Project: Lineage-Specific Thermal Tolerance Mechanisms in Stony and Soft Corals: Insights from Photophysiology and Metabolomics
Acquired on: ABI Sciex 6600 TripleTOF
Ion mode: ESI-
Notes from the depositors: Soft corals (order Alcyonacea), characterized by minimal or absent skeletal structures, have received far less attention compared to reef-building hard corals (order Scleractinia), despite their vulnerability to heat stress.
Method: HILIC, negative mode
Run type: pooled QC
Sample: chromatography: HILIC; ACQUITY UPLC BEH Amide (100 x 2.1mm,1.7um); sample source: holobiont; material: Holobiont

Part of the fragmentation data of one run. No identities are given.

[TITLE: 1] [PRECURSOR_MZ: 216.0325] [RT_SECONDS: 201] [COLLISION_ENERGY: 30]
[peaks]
{61.990, 100}
END

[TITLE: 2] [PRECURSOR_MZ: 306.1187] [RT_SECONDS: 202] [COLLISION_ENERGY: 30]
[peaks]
{61.988, 100}
{138.054, 48}
{199.065, 29}
END

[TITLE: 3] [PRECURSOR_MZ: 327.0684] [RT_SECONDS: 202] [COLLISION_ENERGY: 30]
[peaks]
{210.020, 100}
{193.013, 78}
{44.999, 75}
{59.015, 40}
{41.998, 39}
{166.037, 33}
{127.046, 29}
END

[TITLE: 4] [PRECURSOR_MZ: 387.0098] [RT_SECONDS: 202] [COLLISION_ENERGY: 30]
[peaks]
{210.025, 100}
{253.029, 34}
{245.082, 17}
{193.012, 17}
{209.042, 8}
{59.015, 6}
END

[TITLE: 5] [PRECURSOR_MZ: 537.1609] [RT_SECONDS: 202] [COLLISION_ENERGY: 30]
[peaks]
{162.023, 100}
{287.066, 27}
{128.034, 24}
END

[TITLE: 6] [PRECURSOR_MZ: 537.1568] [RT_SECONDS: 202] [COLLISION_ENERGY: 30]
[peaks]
{162.019, 100}
{458.984, 33}
{287.066, 26}
{128.033, 11}
END

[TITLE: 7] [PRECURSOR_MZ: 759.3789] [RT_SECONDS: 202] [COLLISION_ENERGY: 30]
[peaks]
{397.140, 100}
{415.143, 58}
{699.344, 36}
{301.220, 27}
{699.372, 19}
{759.383, 11}
{179.053, 6}
{253.100, 5}
{235.090, 5}
{699.422, 2}
END

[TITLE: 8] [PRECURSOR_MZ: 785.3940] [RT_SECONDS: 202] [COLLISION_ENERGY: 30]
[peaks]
{397.135, 100}
{327.231, 39}
{415.148, 27}
{725.380, 21}
{725.351, 3}
{179.056, 2}
{89.022, 2}
{327.262, 2}
END

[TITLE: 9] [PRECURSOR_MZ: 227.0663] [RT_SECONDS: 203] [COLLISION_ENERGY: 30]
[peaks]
{112.984, 100}
{59.015, 84}
{99.011, 47}
{123.003, 17}
END

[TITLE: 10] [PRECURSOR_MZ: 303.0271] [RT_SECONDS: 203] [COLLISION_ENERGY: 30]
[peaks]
{159.013, 100}
{151.027, 55}
{161.017, 44}
{59.015, 40}
{141.005, 33}
{100.001, 28}
{155.005, 26}
{158.965, 9}
END

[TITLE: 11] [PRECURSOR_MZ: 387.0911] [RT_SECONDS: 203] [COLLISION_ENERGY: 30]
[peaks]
{210.026, 100}
{253.035, 40}
{193.019, 21}
{59.017, 20}
{193.008, 9}
{122.027, 7}
{199.012, 6}
END

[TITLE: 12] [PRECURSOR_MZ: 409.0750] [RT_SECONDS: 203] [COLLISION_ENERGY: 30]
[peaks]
{253.036, 100}
{59.016, 48}
{122.026, 35}
END
